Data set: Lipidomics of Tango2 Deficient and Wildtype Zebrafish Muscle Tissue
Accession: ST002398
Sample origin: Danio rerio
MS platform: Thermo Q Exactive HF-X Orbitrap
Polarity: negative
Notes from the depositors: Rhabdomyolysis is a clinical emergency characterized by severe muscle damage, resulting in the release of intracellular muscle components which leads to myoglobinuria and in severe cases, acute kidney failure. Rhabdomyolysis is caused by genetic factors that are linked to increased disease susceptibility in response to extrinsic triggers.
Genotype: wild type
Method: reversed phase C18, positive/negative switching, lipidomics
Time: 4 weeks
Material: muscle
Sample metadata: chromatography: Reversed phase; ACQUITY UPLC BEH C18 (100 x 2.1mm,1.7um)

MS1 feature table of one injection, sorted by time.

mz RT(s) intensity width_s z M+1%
1572.2181 690 1.7e6 5 - -
1626.1803 690 1.3e6 5 1 121
1625.2532 690 1.2e6 7 - -
761.7057 690 1.0e6 34 1 75
649.6519 690 9.9e5 5 - -
718.5772 690 8.8e5 5 - -
924.6502 690 7.5e5 10 - -
920.6415 691 3.4e6 6 1 76
771.6266 691 2.7e6 13 - -
600.5147 691 2.5e6 8 1 38
844.5505 691 2.4e6 5 1 42
822.6513 691 2.2e6 5 1 46
1590.1534 691 1.9e6 6 - -
1587.2284 691 1.6e6 5 - -
828.5775 691 1.5e6 8 1 56
662.5750 691 1.4e6 6 - -
868.6511 691 9.7e5 6 - -
616.5692 691 9.3e5 8 - -
729.5644 691 8.1e5 5 - -
464.3152 691 7.4e5 11 - -
329.2487 691 6.7e5 6 - -
725.6439 691 4.8e5 8 - -
934.6567 692 2.2e6 10 - -
1794.2869 692 1.8e6 5 1 120
786.6477 692 1.1e6 15 - -
1581.2115 692 7.1e5 15 - -
878.5009 692 5.7e5 15 - -
753.5673 694 2.9e6 8 1 37
1831.2988 694 1.4e6 5 - -
902.6423 694 1.2e6 6 - -
1558.1698 694 8.5e5 8 - -
849.6514 694 7.9e5 10 - -
874.6369 694 6.8e5 6 - -
729.6187 694 6.7e5 27 - -
1522.1272 694 6.6e5 8 1 89
1556.2191 694 5.6e5 9 - -
878.5947 694 5.2e5 27 - -
1365.9801 694 4.5e5 15 - -
1130.7078 695 2.8e6 6 1 54
1079.7102 695 2.6e6 6 1 71
733.7095 695 2.4e6 9 1 62
218.8836 695 1.8e6 10 - -
1114.7370 695 1.0e6 5 1 76
1249.6543 695 9.2e5 5 1 95
1797.2934 695 6.6e5 5 - -
1176.6985 695 6.1e5 5 - -
863.6194 695 5.1e5 8 - -
758.5379 695 3.3e5 19 - -
881.6797 696 1.7e6 8 1 82
1520.1691 696 1.5e6 5 - -
780.6371 696 1.3e6 6 1 60
826.6428 696 1.3e6 8 1 38
1524.1361 696 1.2e6 4 - -
1532.1665 696 1.2e6 11 1 99
844.4820 696 1.2e6 5 - -
626.5754 696 1.1e6 6 - -
695.5477 696 9.8e5 12 1 46
1547.1869 696 9.4e5 6 - -
889.4853 696 7.7e5 6 - -
744.9369 696 7.3e5 5 - -
1004.6501 696 6.8e5 5 - -
858.5325 696 6.3e5 17 1 70
747.6887 696 4.5e5 9 - -
216.9832 696 3.2e5 31 - -
1249.8182 697 2.7e6 6 1 72
931.4918 697 2.0e6 8 1 67
1512.1043 697 1.9e6 5 1 80
821.6573 697 1.4e6 6 - -
744.1986 697 8.0e5 5 - -
802.5165 697 7.7e5 5 - -
1516.1394 697 7.0e5 8 - -
1610.2153 697 6.6e5 8 - -
1143.7922 697 5.9e5 5 - -
480.3106 697 5.7e5 11 - -
282.2524 697 3.3e5 5 - -
908.6423 699 2.6e6 9 1 68
850.6362 699 1.5e6 14 - -
1567.2221 699 1.5e6 5 1 88
1544.2214 699 1.2e6 5 - -
829.5331 699 7.3e5 8 - -
787.6496 699 5.2e5 6 - -
1460.1116 699 5.1e5 5 - -
311.1695 699 2.8e5 10 - -
642.5853 700 2.4e6 5 1 42
806.6538 700 2.4e6 9 - -
1165.7980 700 1.9e6 8 1 61
936.6724 700 1.5e6 17 1 68
850.5647 700 1.5e6 38 - -
1149.8043 700 1.2e6 5 1 54
766.5760 700 1.1e6 13 - -
853.6666 700 9.5e5 5 - -
775.7209 700 7.6e5 27 1 55
821.7616 700 7.2e5 9 - -
678.5620 700 6.8e5 5 - -
860.5425 700 4.5e5 14 - -
754.6228 701 1.4e6 6 - -
862.6204 701 1.1e6 12 - -
800.6272 701 1.1e6 5 - -
691.6623 701 9.6e5 13 1 66
721.6725 701 3.8e5 10 - -
879.5052 701 3.4e5 13 - -
635.6337 701 2.9e5 5 - -
731.6950 703 2.5e6 13 1 55
943.6498 703 1.9e6 5 1 63
1335.8575 703 1.8e6 6 1 71
831.6627 703 1.4e6 7 1 35
771.6374 703 1.3e6 9 - -
819.6590 703 1.0e6 6 - -
863.6101 703 8.8e5 8 - -
661.6529 703 8.0e5 30 - -
907.6935 703 6.3e5 5 - -
870.5694 703 5.9e5 5 - -
762.5102 703 5.9e5 65 - -
854.5911 703 3.8e5 8 - -
370.9936 703 3.3e5 30 - -
563.5545 704 2.0e6 8 1 39
578.5535 704 1.2e6 8 - -
599.5311 704 1.1e6 8 - -
894.6351 704 7.1e5 5 - -
896.6401 704 6.9e5 5 - -
715.6993 704 5.7e5 16 - -
648.5598 704 5.0e5 5 - -
626.5492 704 4.8e5 6 - -
725.6433 704 4.6e5 12 - -
856.6529 704 4.5e5 6 - -
700.5908 704 4.2e5 5 - -
965.5105 704 3.9e5 5 - -
461.0043 704 3.3e5 10 - -
521.0223 704 3.3e5 18 - -
630.5860 704 2.7e5 10 - -
816.6160 705 2.5e6 6 - -
749.7046 705 2.2e6 10 1 48
900.6525 705 2.1e6 6 1 58
797.6566 705 2.1e6 5 1 41
740.5625 705 1.7e6 16 1 47
974.6686 705 1.7e6 5 1 57
737.5972 705 1.6e6 16 1 40
756.5931 705 1.5e6 6 - -
612.5594 705 6.7e5 5 - -
837.5974 705 6.2e5 12 - -
836.5943 705 5.7e5 8 - -
1596.2414 705 5.0e5 9 - -
636.5969 705 4.9e5 5 - -
1622.2493 705 4.2e5 7 - -
869.5717 705 3.9e5 11 - -
471.0252 705 3.5e5 13 - -
813.0722 705 2.8e5 12 - -
511.0383 705 2.8e5 10 - -
1309.8391 707 2.7e6 8 1 81
857.6793 707 2.2e6 8 - -
745.6236 707 1.9e6 7 - -
805.6474 707 1.9e6 6 - -
930.6940 707 1.7e6 6 1 69
732.5573 707 1.6e6 9 1 48
723.5815 707 6.4e5 8 - -
938.6705 707 5.0e5 17 - -
690.6869 707 3.4e5 17 - -
832.5159 707 3.2e5 14 - -
864.5317 707 3.2e5 8 - -
719.6937 707 2.7e5 13 - -
789.6524 708 2.3e6 7 1 39
849.6748 708 2.2e6 7 1 53
733.7086 708 2.0e6 14 - -
888.6809 708 1.6e6 8 - -
610.5824 708 1.4e6 9 - -
829.6086 708 1.4e6 8 - -
662.6113 708 1.2e6 7 - -
958.6684 708 1.2e6 5 1 55
656.5852 708 8.2e5 5 - -
709.5638 708 6.6e5 35 1 40
772.6329 708 5.0e5 5 - -
933.7092 708 5.0e5 7 - -
735.7209 708 3.7e5 9 - -
822.6081 709 3.3e6 13 1 43
878.6512 709 2.8e6 7 1 80
701.5141 709 9.5e5 26 1 42
905.6706 709 8.1e5 9 - -
717.5640 709 4.5e5 16 - -
839.6438 709 4.4e5 15 - -
730.6208 709 4.3e5 17 - -
833.7620 709 3.7e5 14 - -
877.7898 709 3.6e5 20 - -
794.0762 709 3.2e5 7 - -
431.0129 709 3.1e5 8 - -
872.6426 711 3.4e6 8 1 54
792.6180 711 2.4e6 5 1 50
747.7249 711 2.3e6 8 1 44
864.5759 711 2.0e6 8 1 70
1569.2348 711 1.6e6 5 1 133
732.5943 711 1.5e6 7 1 51
467.4479 711 1.4e6 7 1 33
812.6210 711 1.2e6 9 1 61
809.6056 711 1.1e6 5 - -
473.2835 711 1.0e6 64 - -
349.2755 711 8.7e5 8 - -
988.7068 711 6.6e5 7 - -
854.5502 711 6.1e5 7 - -
609.0346 711 5.8e5 18 - -
876.5790 711 5.7e5 48 - -
735.5847 711 5.3e5 57 - -
551.5428 711 4.5e5 17 - -
635.5829 711 3.8e5 5 - -
624.5598 712 1.5e6 8 1 48
648.6400 712 1.2e6 9 - -
789.7366 712 1.1e6 18 1 63
1466.9089 712 1.1e6 5 - -
848.5994 712 1.0e6 5 1 45
828.6591 712 9.9e5 5 - -
1614.2575 712 9.3e5 8 1 119
666.6070 712 9.0e5 7 - -
579.5573 712 5.4e5 12 - -
873.8338 712 3.6e5 16 - -
763.6107 712 2.5e5 12 - -
942.6752 713 2.7e6 7 1 68
826.6807 713 2.1e6 5 1 65
777.7370 713 1.6e6 9 1 60
872.6868 713 1.0e6 7 1 51
919.8365 713 5.5e5 15 - -
820.7501 713 4.9e5 24 - -
905.5513 713 4.2e5 8 - -
889.7067 715 2.9e6 8 - -
829.6855 715 2.2e6 8 - -
608.5649 715 1.8e6 7 - -
763.7214 715 1.5e6 12 1 55
493.5002 715 1.4e6 25 1 36
806.3725 715 1.1e6 5 - -
804.3764 715 9.1e5 5 1 49
829.7680 715 7.3e5 12 - -
1014.7213 715 6.8e5 7 - -
806.7349 715 3.5e5 9 - -
799.6038 716 2.3e6 11 - -
676.5671 716 1.4e6 5 - -
847.7786 716 9.1e5 24 1 62
775.7578 716 8.0e5 8 1 50
792.5935 716 7.9e5 11 1 63
805.7683 716 7.8e5 7 1 39
293.1794 716 7.5e5 144 - -
831.7840 716 7.2e5 17 - -
861.7946 716 7.1e5 61 - -
652.5916 716 6.9e5 5 - -
826.5618 716 6.7e5 12 - -
924.6720 716 6.2e5 9 - -
201.8021 716 5.6e5 22 - -
703.5855 716 5.0e5 14 - -
817.7682 716 5.0e5 8 - -
807.7463 716 4.9e5 9 - -
817.8048 716 4.8e5 5 - -
859.7799 716 4.8e5 16 - -
889.8259 716 4.8e5 17 1 88
946.6698 716 4.7e5 9 - -
828.5783 716 4.2e5 11 - -
662.6560 716 3.9e5 12 - -
901.8248 716 3.8e5 15 - -
801.7722 716 3.0e5 16 - -
754.3601 717 1.8e6 7 1 44
922.6567 717 1.3e6 8 1 49
915.4963 717 1.3e6 5 1 66
873.6241 717 1.3e6 4 - -
1038.7203 717 1.2e6 8 1 67
846.6708 717 1.1e6 9 1 53
813.5437 717 8.5e5 8 - -
819.7460 717 7.9e5 16 - -
780.3759 717 7.8e5 7 1 63
758.3561 717 7.4e5 5 - -
749.7388 717 7.2e5 8 - -
527.4483 717 6.5e5 7 - -
881.6807 717 6.1e5 7 - -
730.3428 717 6.0e5 5 - -
874.4954 717 5.6e5 5 - -
591.5738 717 4.7e5 20 - -
687.5949 717 4.2e5 9 - -
309.1746 717 4.1e5 36 - -
863.6085 717 4.0e5 9 - -
871.8169 717 3.8e5 13 - -
819.0805 717 3.6e5 17 - -
353.2008 717 3.4e5 13 - -
838.5113 717 3.3e5 5 - -
446.3054 717 3.2e5 11 - -
311.1692 717 3.0e5 12 - -
339.2004 717 2.7e5 12 - -
796.5510 718 2.9e6 8 1 52
863.6926 718 2.3e6 12 1 58
1458.1298 718 1.2e6 5 1 88
281.2492 718 9.9e5 9 - -
464.3158 718 7.4e5 9 - -
838.6380 718 6.6e5 15 - -
828.4903 718 6.2e5 5 - -
842.5521 718 4.2e5 18 - -
873.4893 718 4.0e5 5 - -
624.5956 720 3.0e6 7 1 42
803.6691 720 2.6e6 7 1 40
846.6028 720 2.5e6 5 1 39
892.6643 720 2.5e6 11 - -
789.5510 720 2.2e6 85 - -
803.7518 720 1.7e6 20 1 66
902.6970 720 1.5e6 8 1 66
1545.2069 720 1.4e6 5 1 49
768.6399 720 1.2e6 8 - -
670.6015 720 1.1e6 11 - -
759.7269 720 1.1e6 18 1 48
814.6442 720 9.4e5 5 - -
919.6849 720 6.8e5 7 - -
876.6307 720 6.4e5 5 - -
761.7403 720 4.6e5 36 - -
660.5736 720 4.2e5 12 - -
908.6536 721 2.8e6 5 1 51
1016.7298 721 1.9e6 5 - -
784.5886 721 1.7e6 8 1 53
930.6739 721 1.4e6 13 - -
877.6312 721 1.2e6 7 1 52
928.6302 721 8.0e5 5 - -
903.6492 721 6.7e5 5 - -
1518.1896 721 4.7e5 13 - -
888.0657 721 4.1e5 13 - -
704.5577 722 1.3e6 12 1 51
851.6166 722 1.1e6 7 - -
1054.7077 722 9.3e5 7 1 80
898.6583 722 9.1e5 8 - -
1541.2400 722 8.8e5 8 1 80
850.6123 722 7.3e5 8 - -
887.7044 722 6.2e5 9 - -
1081.7283 722 6.0e5 10 - -
662.5735 722 4.9e5 5 - -
893.6694 724 2.6e6 11 1 56
840.6955 724 1.8e6 7 1 60
1673.3193 724 1.6e6 8 1 113
879.5922 724 1.1e6 7 1 38
507.5156 724 1.0e6 7 1 36
650.6108 724 9.4e5 10 - -
1648.3086 724 9.1e5 9 - -
1323.8571 724 8.7e5 8 1 87
1878.4109 724 7.8e5 5 - -
1132.7237 724 4.9e5 5 - -
991.9049 724 4.5e5 7 - -
501.0153 724 2.7e5 7 - -
920.6532 725 2.9e6 12 1 55
990.7132 725 2.5e6 5 1 46
819.6631 725 2.2e6 5 1 54
909.6918 725 2.0e6 5 1 51
759.6414 725 1.5e6 9 1 56
1689.3596 725 1.4e6 5 1 103
713.6221 725 1.3e6 8 - -
971.6563 725 1.1e6 7 - -
745.6122 725 9.5e5 44 - -
746.6144 725 8.3e5 34 - -
1028.8707 725 7.1e5 18 - -
840.6155 726 3.4e6 9 1 56
1011.8759 726 2.0e6 8 1 85
654.5626 726 1.4e6 6 1 45
1044.6122 726 9.8e5 5 1 73
1725.3487 726 7.5e5 6 1 96
931.6789 726 7.2e5 13 - -
1661.3287 726 6.9e5 5 - -
491.4844 726 2.6e5 9 - -
823.6732 728 3.0e6 6 - -
1644.3438 728 2.6e6 6 1 110
1030.7325 728 2.0e6 6 - -
948.6746 728 1.6e6 8 1 63
786.6513 728 7.8e5 8 - -
726.5850 728 7.0e5 10 - -
1700.3367 728 5.5e5 5 - -
824.5473 728 4.3e5 47 - -
636.5975 728 3.6e5 8 - -
581.5283 728 3.2e5 22 - -
283.2645 728 3.1e5 12 - -
1618.3259 729 3.4e6 4 1 94
810.6056 729 2.4e6 8 1 46
1631.3182 729 1.3e6 5 1 108
218.8809 729 1.3e6 8 - -
945.6399 729 1.2e6 5 - -
878.6675 729 1.2e6 10 1 68
1018.5962 729 9.2e5 5 1 77
851.5653 729 8.7e5 13 1 57
815.6855 729 8.5e5 6 - -
1635.3155 729 8.4e5 5 - -
768.5960 729 7.7e5 14 - -
387.0252 729 3.9e5 25 - -
899.6491 730 3.5e6 6 1 46
680.5792 730 1.6e6 6 - -
681.5815 730 1.2e6 9 - -
1663.3386 730 1.1e6 8 1 83
837.6258 730 1.0e6 8 - -
850.6524 730 9.7e5 16 - -
716.5988 730 9.3e5 6 - -
682.5777 730 8.7e5 9 - -
847.5678 730 7.5e5 5 - -
902.6676 730 7.2e5 4 - -
729.6186 730 7.2e5 32 - -
849.7952 730 7.1e5 16 - -
707.5972 730 6.2e5 5 - -
691.6627 730 4.2e5 8 - -
521.0219 730 4.1e5 24 - -
560.0420 730 3.7e5 24 - -
420.9903 730 3.5e5 9 - -
775.7568 731 2.8e6 9 1 58
628.5459 731 1.3e6 5 1 41
822.6008 731 7.9e5 5 - -
842.6751 731 6.7e5 8 - -
1277.8517 731 6.3e5 5 - -
1559.2517 731 6.1e5 5 1 114
